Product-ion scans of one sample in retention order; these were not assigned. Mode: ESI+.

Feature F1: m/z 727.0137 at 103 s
msms:
  310.871: 29
  328.777: 22
  338.776: 81
  339.834: 40
  356.809: 232
  374.810: 999
  375.780: 113

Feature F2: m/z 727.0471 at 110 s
msms:
  310.778: 29
  328.789: 88
  338.881: 53
  356.805: 194
  357.803: 39
  374.070: 47
  374.790: 999
  375.810: 106
  622.824: 21

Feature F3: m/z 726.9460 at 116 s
msms:
  270.827: 35
  310.765: 36
  328.838: 50
  338.833: 51
  356.824: 196
  357.826: 49
  374.762: 999
  374.914: 150
  375.786: 191
  375.995: 22
  597.923: 25
  668.869: 29
  706.556: 20

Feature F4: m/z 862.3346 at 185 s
msms:
  569.750: 32
  599.039: 39
  599.861: 45
  600.857: 999
  601.830: 278
  602.972: 85
  617.923: 38
  651.904: 21
  652.794: 21
  750.959: 23
  843.428: 22

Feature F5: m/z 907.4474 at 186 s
msms:
  449.803: 919
  493.678: 532
  524.867: 520
  542.740: 268
  558.929: 363
  563.836: 276
  578.851: 419
  603.866: 396
  627.869: 413
  628.803: 999
  632.834: 806
  634.898: 454
  644.865: 487
  645.882: 816
  646.124: 440
  646.725: 579
  648.022: 375
  651.741: 485
  696.773: 928
  697.917: 684
  809.022: 515
  887.988: 409

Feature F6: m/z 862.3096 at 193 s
msms:
  401.866: 727
  428.022: 318
  453.897: 356
  502.959: 204
  512.928: 259
  525.837: 262
  579.116: 299
  582.897: 375
  601.741: 336
  607.867: 504
  649.943: 406
  650.773: 836
  660.838: 999
  709.870: 771
  788.241: 425
  790.037: 541
  797.996: 472
  805.249: 185
  815.837: 537
  829.741: 481
  842.563: 202
  843.042: 291

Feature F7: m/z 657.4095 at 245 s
msms:
  384.772: 41
  461.776: 47
  485.956: 38
  487.523: 46
  504.014: 87
  505.211: 33
  621.030: 140
  622.067: 111
  625.889: 24
  628.772: 34
  639.116: 999
  639.574: 20
  640.078: 280
  640.292: 67
  641.059: 70
  641.430: 29

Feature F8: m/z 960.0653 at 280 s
msms:
  656.046: 72
  656.968: 47
  657.895: 999
  658.099: 116
  658.848: 406
  759.688: 42
  760.172: 36

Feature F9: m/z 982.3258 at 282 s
msms:
  622.895: 68
  623.809: 33
  634.808: 74
  650.851: 43
  651.800: 49
  660.854: 77
  661.973: 37
  662.792: 34
  676.915: 20
  678.953: 59
  679.888: 563
  680.854: 999
  681.850: 294
  682.869: 53

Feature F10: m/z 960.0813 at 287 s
msms:
  420.741: 151
  436.992: 144
  626.898: 163
  629.836: 186
  648.899: 137
  656.881: 176
  657.853: 999
  658.554: 162
  658.847: 469
  672.776: 249
  672.997: 241
  674.244: 157
  674.892: 167
  696.888: 182
  697.959: 178
  747.144: 137
  759.916: 269
  855.685: 137
  941.051: 179
  941.259: 285
  942.906: 172
  943.311: 368

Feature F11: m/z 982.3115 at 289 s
msms:
  484.872: 452
  548.959: 281
  564.209: 311
  581.772: 212
  679.910: 999
  681.052: 533
  695.184: 355
  724.334: 223
  736.046: 266
  752.084: 244
  816.866: 401
  875.272: 240
  880.897: 184
  933.168: 312
  935.230: 371
  946.269: 212
  951.175: 405
  953.023: 185
  962.972: 509
  963.250: 306
  964.221: 404
  965.320: 260

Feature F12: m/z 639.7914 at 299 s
msms:
  269.985: 104
  295.904: 100
  361.827: 113
  379.914: 248
  445.022: 82
  459.923: 287
  475.856: 125
  485.972: 216
  486.948: 155
  487.936: 693
  488.093: 155
  489.018: 111
  503.974: 999
  504.990: 86
  511.959: 82
  527.022: 106
  565.080: 170
  590.079: 95
  619.058: 84
  621.114: 526
  622.230: 208
  623.104: 671

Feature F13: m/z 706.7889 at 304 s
msms:
  380.111: 62
  398.150: 288
  399.105: 111
  560.269: 999
  560.629: 30
  561.232: 347
  562.230: 72

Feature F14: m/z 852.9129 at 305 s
msms:
  341.022: 29
  381.154: 22
  398.085: 356
  399.159: 121
  427.147: 22
  499.147: 32
  528.178: 35
  560.254: 40
  561.252: 36
  699.178: 26
  706.367: 999
  707.341: 655
  707.517: 116
  708.376: 207
  708.571: 53
  709.463: 41
  748.178: 31
  749.429: 21
  776.023: 26
  833.947: 29
  851.353: 23

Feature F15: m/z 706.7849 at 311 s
msms:
  366.100: 23
  380.113: 77
  381.095: 26
  398.116: 393
  399.133: 100
  400.056: 38
  559.274: 21
  560.244: 999
  561.266: 426
  562.232: 92
  567.940: 24
  677.063: 21

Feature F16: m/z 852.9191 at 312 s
msms:
  398.029: 85
  399.116: 121
  416.991: 79
  450.022: 87
  453.890: 74
  461.803: 79
  696.096: 81
  706.299: 890
  706.540: 182
  707.366: 999
  708.307: 179
  708.460: 72
  714.160: 121
  717.174: 71
  739.553: 81
  774.929: 69
  805.775: 102
  821.092: 79
  833.106: 203
  834.948: 77
  835.094: 62
  836.240: 107

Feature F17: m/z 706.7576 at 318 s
msms:
  353.979: 117
  370.990: 135
  380.991: 56
  397.871: 53
  398.075: 291
  398.274: 85
  399.019: 74
  399.279: 60
  402.022: 108
  525.929: 91
  560.237: 999
  561.155: 451
  561.398: 170
  574.960: 58
  592.741: 55
  645.965: 89
  649.084: 60
  662.835: 65
  687.101: 97
  688.031: 79
  689.059: 56
  690.170: 65

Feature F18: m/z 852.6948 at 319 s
msms:
  398.176: 413
  521.998: 656
  522.992: 405
  626.991: 232
  697.117: 241
  706.361: 999
  706.652: 239
  707.287: 915
  708.353: 335
  715.064: 257
  726.961: 252
  769.741: 301
  774.866: 202
  809.553: 190
  818.099: 290
  822.083: 198
  833.100: 395
  833.403: 301
  834.229: 260
  834.399: 220
  834.686: 368
  835.284: 243

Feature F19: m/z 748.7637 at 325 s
msms:
  380.165: 76
  381.172: 93
  398.108: 214
  399.147: 97
  426.106: 216
  427.142: 130
  440.164: 68
  538.990: 60
  560.264: 353
  561.150: 120
  588.260: 946
  589.202: 350
  589.427: 61
  590.277: 93
  591.303: 74
  602.238: 225
  603.279: 270
  618.313: 71
  688.350: 999
  689.369: 212
  690.235: 67
  729.040: 72

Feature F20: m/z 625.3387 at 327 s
msms:
  200.932: 39
  363.912: 65
  364.970: 31
  459.990: 70
  461.012: 32
  461.954: 112
  462.940: 35
  487.994: 999
  488.981: 199
  489.972: 48
  606.137: 28

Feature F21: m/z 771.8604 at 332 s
msms:
  322.033: 213
  325.006: 139
  339.013: 136
  366.958: 213
  392.986: 139
  409.989: 302
  438.039: 312
  470.135: 129
  523.097: 646
  524.167: 413
  541.197: 405
  636.278: 349
  637.255: 208
  654.305: 604
  655.306: 140
  668.376: 318
  686.382: 177
  735.456: 156
  736.376: 133
  753.427: 999
  754.424: 509
  755.424: 147

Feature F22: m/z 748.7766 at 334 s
msms:
  372.897: 335
  398.197: 390
  426.092: 345
  440.147: 388
  474.834: 379
  526.056: 481
  588.351: 573
  618.972: 375
  620.961: 479
  652.336: 412
  669.958: 618
  689.314: 532
  696.116: 392
  713.123: 612
  714.140: 490
  718.265: 382
  719.108: 896
  729.071: 371
  730.014: 999
  730.281: 408
  732.032: 419
  732.364: 514

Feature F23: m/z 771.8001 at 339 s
msms:
  366.868: 303
  368.974: 379
  409.970: 328
  425.991: 283
  428.046: 507
  481.835: 433
  487.950: 397
  523.188: 999
  524.154: 590
  525.281: 290
  541.146: 372
  554.299: 610
  636.262: 322
  637.302: 389
  654.245: 560
  657.335: 291
  668.468: 285
  735.143: 516
  753.069: 324
  753.374: 725
  754.342: 361
  755.049: 457

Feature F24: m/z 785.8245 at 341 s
msms:
  273.928: 187
  278.804: 195
  301.865: 167
  324.856: 320
  330.875: 176
  339.836: 232
  366.937: 303
  438.060: 595
  456.023: 161
  510.939: 185
  555.172: 504
  559.053: 182
  563.053: 186
  668.331: 999
  669.281: 273
  724.094: 166
  750.341: 210
  766.245: 355
  767.114: 178
  767.468: 294
  768.411: 392
  769.445: 207

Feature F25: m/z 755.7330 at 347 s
msms:
  274.866: 217
  343.834: 192
  366.860: 202
  429.836: 206
  435.909: 630
  438.030: 210
  453.959: 222
  502.084: 217
  507.026: 223
  593.054: 401
  638.266: 420
  658.165: 311
  678.178: 547
  680.021: 187
  693.744: 201
  709.241: 206
  718.405: 222
  723.106: 316
  725.304: 347
  737.256: 455
  738.038: 999
  738.270: 266

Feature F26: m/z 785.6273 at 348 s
msms:
  340.831: 141
  405.863: 117
  429.304: 83
  465.917: 165
  467.011: 309
  467.928: 999
  468.921: 358
  495.992: 82
  555.108: 107
  589.973: 102
  624.174: 99
  630.165: 113
  646.683: 87
  657.054: 95
  657.279: 101
  668.331: 162
  686.118: 85
  719.741: 95
  749.116: 104
  766.174: 334
  767.127: 97
  767.418: 194

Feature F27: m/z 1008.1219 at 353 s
msms:
  545.840: 89
  629.874: 29
  687.877: 42
  688.909: 99
  689.946: 613
  690.910: 999
  709.591: 46
  710.176: 31
  710.678: 42
  712.664: 32
  713.122: 37
  713.838: 38
  794.617: 33
  795.717: 41
  796.266: 159
  796.653: 246
  797.177: 390
  797.685: 180
  798.180: 91
  973.847: 42
  975.788: 57
  976.847: 38

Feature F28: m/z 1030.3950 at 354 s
msms:
  499.847: 45
  567.929: 33
  568.966: 44
  569.943: 98
  711.030: 85
  712.120: 46
  713.008: 999
  714.011: 156
  965.952: 56
  966.894: 36
  996.052: 40
  997.025: 24
  997.949: 642
  998.898: 420
  999.419: 24
  999.888: 109
  1015.910: 31

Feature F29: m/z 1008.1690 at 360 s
msms:
  351.992: 95
  545.833: 88
  593.013: 71
  688.169: 82
  689.171: 193
  689.934: 604
  690.888: 999
  691.717: 78
  721.051: 80
  795.830: 78
  796.166: 113
  796.589: 320
  796.913: 317
  797.373: 283
  797.888: 215
  798.464: 187
  878.804: 100
  959.397: 100
  970.200: 87
  975.274: 90
  975.560: 90
  999.188: 104

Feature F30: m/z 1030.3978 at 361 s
msms:
  569.921: 29
  710.872: 25
  713.027: 147
  713.995: 38
  965.873: 81
  966.876: 35
  983.686: 24
  983.980: 31
  996.976: 26
  997.921: 999
  998.890: 570
  999.878: 201
  1011.177: 50
  1015.991: 27
  1028.593: 80

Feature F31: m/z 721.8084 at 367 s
msms:
  364.959: 351
  368.943: 741
  379.178: 427
  395.026: 605
  516.178: 448
  561.805: 845
  589.084: 846
  598.022: 610
  602.028: 360
  608.023: 671
  614.565: 377
  648.053: 365
  649.053: 530
  674.100: 693
  684.133: 480
  687.959: 643
  689.120: 365
  689.678: 421
  701.794: 381
  702.071: 999
  703.086: 617
  705.021: 566

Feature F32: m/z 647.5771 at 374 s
msms:
  403.772: 32
  462.042: 30
  472.165: 34
  500.293: 52
  518.129: 30
  557.132: 127
  559.330: 28
  575.238: 53
  585.217: 197
  586.105: 56
  601.186: 142
  601.611: 34
  602.369: 51
  603.234: 999
  604.231: 344
  605.246: 50
  611.147: 38
  611.308: 30
  619.271: 94
  620.314: 34
  629.292: 615
  630.216: 185

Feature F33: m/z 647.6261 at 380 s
msms:
  249.991: 176
  310.897: 129
  451.897: 130
  516.983: 111
  519.056: 135
  540.946: 206
  557.109: 395
  583.147: 136
  585.128: 473
  600.897: 153
  601.256: 203
  603.171: 999
  604.228: 469
  604.442: 155
  605.115: 99
  611.113: 154
  616.112: 100
  628.709: 120
  629.163: 838
  629.298: 106
  630.047: 97
  630.202: 162

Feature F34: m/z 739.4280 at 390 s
msms:
  253.053: 182
  271.022: 184
  272.068: 34
  395.067: 126
  413.079: 214
  413.988: 68
  431.077: 286
  432.026: 42
  575.029: 43
  575.392: 32
  577.198: 80
  579.142: 332
  580.152: 59
  591.161: 35
  593.199: 299
  593.361: 55
  594.184: 105
  663.294: 65
  703.274: 37
  720.802: 40
  721.233: 999
  722.290: 308

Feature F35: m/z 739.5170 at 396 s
msms:
  253.003: 284
  271.036: 499
  271.996: 130
  308.834: 249
  411.986: 200
  413.049: 306
  431.079: 268
  432.928: 131
  521.928: 180
  570.032: 114
  576.113: 122
  577.234: 125
  579.022: 170
  612.241: 132
  654.000: 223
  663.217: 113
  708.201: 120
  720.062: 230
  720.240: 230
  721.295: 999
  722.187: 721
  723.305: 122

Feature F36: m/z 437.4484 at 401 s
msms:
  121.982: 92
  186.897: 79
  229.990: 77
  253.866: 73
  266.942: 171
  268.017: 143
  268.990: 349
  273.944: 387
  283.958: 97
  294.975: 121
  314.803: 108
  362.931: 206
  366.896: 130
  376.862: 330
  387.869: 90
  389.931: 169
  391.945: 227
  405.895: 98
  418.023: 166
  419.929: 999
  420.808: 200
  421.020: 390

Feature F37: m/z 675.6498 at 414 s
msms:
  528.203: 75
  534.156: 49
  569.159: 72
  585.186: 132
  586.304: 34
  603.250: 102
  604.214: 51
  613.249: 177
  614.237: 91
  629.248: 225
  630.253: 43
  631.230: 999
  632.245: 368
  633.273: 122
  639.056: 53
  639.491: 41
  640.300: 86
  647.118: 51
  647.301: 128
  657.305: 685
  658.214: 107
  659.330: 45

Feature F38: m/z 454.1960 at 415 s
msms:
  159.959: 224
  191.990: 193
  203.897: 195
  209.834: 228
  266.951: 462
  267.186: 294
  283.959: 195
  289.897: 623
  290.906: 681
  334.945: 493
  336.895: 263
  350.835: 243
  351.919: 296
  362.803: 219
  367.882: 652
  386.865: 217
  387.938: 201
  408.005: 537
  408.970: 193
  418.871: 999
  435.910: 925
  436.985: 391

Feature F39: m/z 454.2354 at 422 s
msms:
  194.029: 92
  266.856: 375
  268.994: 104
  275.883: 95
  289.907: 999
  290.960: 175
  312.904: 105
  322.850: 108
  334.897: 925
  335.822: 153
  351.961: 331
  367.959: 322
  374.928: 139
  392.918: 197
  405.941: 543
  407.985: 101
  410.966: 141
  417.893: 128
  418.877: 396
  423.958: 124
  435.927: 504
  436.869: 122

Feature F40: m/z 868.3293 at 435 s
msms:
  420.960: 25
  435.949: 273
  436.895: 51
  437.936: 398
  452.015: 52
  453.126: 57
  453.971: 999
  454.938: 171
  832.218: 34

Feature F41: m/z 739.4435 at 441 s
msms:
  250.950: 165
  377.090: 741
  378.114: 135
  395.081: 477
  395.978: 190
  412.774: 114
  413.005: 366
  413.992: 146
  430.020: 203
  560.112: 116
  575.072: 135
  575.998: 114
  577.193: 168
  590.867: 136
  594.985: 110
  607.026: 169
  636.306: 155
  686.297: 105
  703.338: 999
  704.297: 570
  720.274: 144
  721.356: 715

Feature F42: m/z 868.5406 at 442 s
msms:
  263.022: 21
  273.867: 35
  390.709: 21
  424.928: 22
  437.927: 999
  438.969: 56
  451.957: 211
  452.123: 53
  453.029: 161
  453.971: 461
  454.772: 28
  493.866: 21
  523.334: 21
  690.133: 20
  758.022: 40
  781.241: 21
  783.957: 29
  839.188: 38
  849.192: 48
  852.243: 63

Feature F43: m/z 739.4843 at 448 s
msms:
  252.049: 284
  280.998: 601
  284.959: 329
  324.091: 987
  324.991: 558
  395.016: 331
  413.047: 519
  421.971: 289
  437.982: 999
  471.934: 276
  473.922: 673
  551.928: 520
  557.231: 366
  575.202: 399
  576.962: 360
  649.678: 300
  665.991: 408
  668.618: 364
  703.292: 306
  704.373: 498
  720.238: 596
  721.545: 362

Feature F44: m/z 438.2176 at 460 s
msms:
  163.866: 170
  220.865: 100
  238.022: 122
  239.834: 203
  269.906: 143
  273.930: 815
  275.022: 127
  294.820: 180
  331.849: 98
  336.014: 148
  336.919: 255
  349.982: 111
  350.969: 211
  352.993: 177
  359.866: 180
  365.006: 218
  367.931: 375
  394.862: 351
  395.089: 194
  401.803: 203
  419.997: 999
  420.915: 301

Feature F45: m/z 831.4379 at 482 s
msms:
  413.115: 21
  483.111: 55
  500.020: 34
  529.936: 24
  595.154: 188
  595.355: 38
  596.233: 94
  613.262: 360
  613.644: 35
  614.230: 181
  614.672: 28
  708.535: 34
  725.768: 65
  726.340: 999
  727.329: 371
  769.210: 20
  782.553: 23
  795.228: 21
  798.020: 32
  813.419: 580
  814.407: 367
  815.506: 24

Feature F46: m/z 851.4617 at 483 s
msms:
  318.107: 37
  332.991: 28
  357.965: 31
  435.958: 39
  436.952: 999
  437.959: 362
  455.023: 47
  520.959: 32
  533.980: 32
  534.834: 38
  542.116: 29
  549.462: 35
  720.330: 43
  733.303: 27
  762.084: 30
  766.427: 66
  791.053: 35
  821.053: 32
  832.323: 48
  833.321: 68
  834.356: 31
  835.442: 119

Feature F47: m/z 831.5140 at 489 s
msms:
  357.803: 96
  366.022: 92
  436.990: 119
  535.934: 94
  593.928: 92
  595.215: 301
  596.354: 134
  613.162: 331
  615.334: 152
  659.117: 111
  726.131: 761
  726.396: 378
  726.823: 115
  727.355: 409
  767.189: 111
  771.022: 165
  781.209: 155
  794.179: 177
  813.459: 999
  814.081: 171
  814.234: 91
  814.494: 321

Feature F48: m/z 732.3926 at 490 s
msms:
  265.121: 144
  300.075: 257
  301.053: 99
  318.111: 999
  438.007: 196
  503.053: 84
  513.773: 144
  551.747: 96
  581.961: 93
  582.265: 87
  599.243: 91
  601.116: 199
  632.178: 144
  673.147: 88
  689.085: 90
  698.992: 156
  700.210: 158
  702.209: 105
  714.098: 183
  715.136: 303
  716.096: 251
  721.649: 126

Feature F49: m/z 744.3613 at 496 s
msms:
  299.960: 49
  398.984: 65
  481.743: 34
  483.018: 57
  500.000: 143
  536.178: 32
  569.174: 66
  570.297: 42
  570.867: 32
  585.180: 38
  595.202: 885
  595.914: 48
  596.229: 324
  607.166: 39
  613.234: 999
  613.621: 154
  613.906: 64
  614.256: 193
  614.581: 54
  725.183: 46
  726.327: 74
  727.236: 68

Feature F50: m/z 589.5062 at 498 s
msms:
  308.012: 89
  324.942: 79
  330.020: 38
  331.146: 41
  358.133: 50
  375.090: 77
  376.043: 99
  421.005: 125
  442.050: 134
  442.999: 346
  443.207: 88
  443.979: 63
  461.115: 702
  462.102: 228
  472.023: 47
  536.148: 42
  544.199: 999
  545.152: 189
  562.209: 48
  572.207: 609
  573.203: 181
  574.162: 40

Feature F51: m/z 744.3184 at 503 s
msms:
  248.866: 168
  358.991: 173
  418.978: 158
  460.867: 121
  486.366: 138
  500.053: 144
  595.220: 999
  596.186: 691
  612.491: 107
  612.745: 147
  613.163: 704
  613.744: 130
  614.155: 200
  615.186: 112
  617.428: 173
  637.334: 193
  649.272: 115
  664.188: 145
  714.273: 120
  725.271: 152
  726.365: 378
  727.552: 103

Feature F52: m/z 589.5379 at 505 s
msms:
  291.959: 147
  293.022: 126
  305.991: 275
  321.116: 143
  339.960: 123
  405.928: 122
  442.154: 176
  443.041: 129
  461.127: 999
  475.053: 125
  485.180: 147
  487.084: 150
  505.959: 141
  511.741: 138
  528.043: 81
  544.137: 265
  545.021: 269
  545.298: 182
  570.166: 138
  571.244: 108
  572.115: 274
  573.085: 112

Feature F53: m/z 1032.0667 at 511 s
msms:
  595.330: 36
  596.260: 40
  726.541: 78
  727.205: 25
  727.427: 30
  813.497: 43
  907.788: 28
  908.561: 995
  908.755: 167
  909.432: 708
  909.712: 24
  925.744: 48
  926.586: 999
  927.139: 387
  927.493: 318
  927.849: 134
  928.301: 55
  995.470: 31
  1013.548: 652
  1014.496: 282
  1014.656: 51
  1015.546: 38

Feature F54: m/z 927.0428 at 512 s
msms:
  726.279: 26
  726.465: 21
  727.376: 28
  795.544: 26
  796.301: 24
  907.349: 35
  907.669: 32
  908.487: 999
  908.803: 120
  909.341: 370

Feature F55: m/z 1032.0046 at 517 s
msms:
  482.092: 29
  595.188: 61
  595.609: 30
  726.344: 53
  813.418: 47
  814.351: 40
  880.436: 57
  898.465: 117
  898.810: 39
  907.588: 55
  908.476: 735
  908.928: 30
  909.495: 239
  925.613: 68
  926.504: 999
  926.862: 284
  927.155: 96
  927.471: 238
  927.689: 72
  1013.068: 32
  1013.557: 726
  1014.520: 237

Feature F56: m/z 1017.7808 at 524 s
msms:
  581.219: 66
  599.349: 60
  712.422: 125
  713.443: 54
  781.359: 31
  799.483: 84
  800.451: 35
  892.706: 27
  893.196: 25
  893.523: 30
  893.806: 63
  894.466: 999
  895.386: 490
  911.214: 28
  911.657: 37
  912.538: 853
  912.969: 217
  913.424: 265
  913.850: 54
  914.381: 33
  999.505: 582
  1000.579: 174

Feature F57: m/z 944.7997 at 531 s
msms:
  482.039: 22
  595.326: 95
  596.218: 38
  613.260: 114
  613.837: 24
  614.286: 49
  661.286: 61
  708.401: 41
  725.657: 32
  726.359: 593
  727.357: 205
  795.403: 71
  796.414: 57
  813.414: 999
  814.389: 344
  908.165: 38
  908.511: 235
  909.444: 131
  926.511: 319
  927.500: 131

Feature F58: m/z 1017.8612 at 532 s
msms:
  599.179: 129
  646.192: 147
  800.324: 171
  847.207: 301
  884.463: 133
  894.357: 974
  894.489: 144
  894.713: 181
  895.500: 911
  911.223: 183
  911.791: 132
  912.475: 999
  912.824: 353
  913.444: 286
  913.680: 150
  935.991: 208
  957.311: 147
  975.364: 864
  998.499: 147
  999.548: 759
  1000.216: 205
  1000.523: 171

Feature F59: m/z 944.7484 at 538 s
msms:
  482.087: 24
  595.216: 134
  596.157: 36
  612.999: 44
  613.296: 139
  614.227: 52
  661.254: 56
  726.348: 467
  727.367: 167
  795.505: 58
  796.252: 29
  796.506: 23
  813.411: 999
  814.396: 378
  908.449: 317
  909.208: 41
  909.434: 49
  926.523: 271
  927.493: 177

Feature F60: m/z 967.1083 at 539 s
msms:
  350.003: 120
  455.083: 497
  456.031: 205
  550.179: 332
  568.157: 773
  569.168: 238
  666.930: 166
  668.276: 158
  683.222: 148
  685.431: 171
  807.397: 127
  853.438: 999
  854.381: 433
  905.615: 198
  921.288: 163
  936.589: 135
  947.197: 229
  947.502: 167
  948.293: 466
  948.526: 487
  949.523: 707
  950.263: 291

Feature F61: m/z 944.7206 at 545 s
msms:
  577.272: 117
  595.216: 131
  596.227: 114
  613.211: 106
  631.231: 90
  632.277: 131
  633.348: 149
  634.215: 122
  726.351: 607
  727.327: 351
  795.335: 119
  796.613: 81
  807.522: 75
  813.352: 999
  814.378: 629
  908.152: 107
  908.528: 358
  909.027: 99
  909.517: 196
  926.245: 133
  926.586: 231
  927.471: 410

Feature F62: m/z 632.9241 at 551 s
msms:
  215.007: 328
  231.995: 427
  246.816: 184
  261.039: 322
  275.051: 444
  325.004: 150
  330.899: 321
  366.084: 215
  368.086: 369
  402.067: 553
  468.000: 401
  471.122: 335
  473.059: 373
  484.209: 154
  488.491: 155
  503.929: 169
  597.359: 184
  613.368: 359
  614.237: 563
  615.147: 217
  615.440: 252
  616.279: 999

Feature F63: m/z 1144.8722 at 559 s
msms:
  726.419: 126
  727.334: 55
  795.295: 67
  813.336: 50
  814.324: 26
  907.533: 27
  908.504: 999
  909.430: 326
  925.968: 55
  926.486: 251
  926.760: 81
  927.161: 52
  927.524: 102
  995.629: 25
  1012.831: 32
  1013.523: 835
  1013.860: 72
  1014.526: 421
  1108.578: 92
  1109.632: 31
  1126.679: 246
  1127.677: 117

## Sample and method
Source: Fungi
Instrument: amaZon X
Preparation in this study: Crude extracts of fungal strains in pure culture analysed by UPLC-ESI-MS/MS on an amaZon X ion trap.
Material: crude extract of pure fungal culture
Method: UPLC-ESI-MS/MS, amaZon X
Setting: root endosphere isolate
Title: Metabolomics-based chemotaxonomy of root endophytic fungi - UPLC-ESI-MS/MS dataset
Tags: Endophytes, Fungi
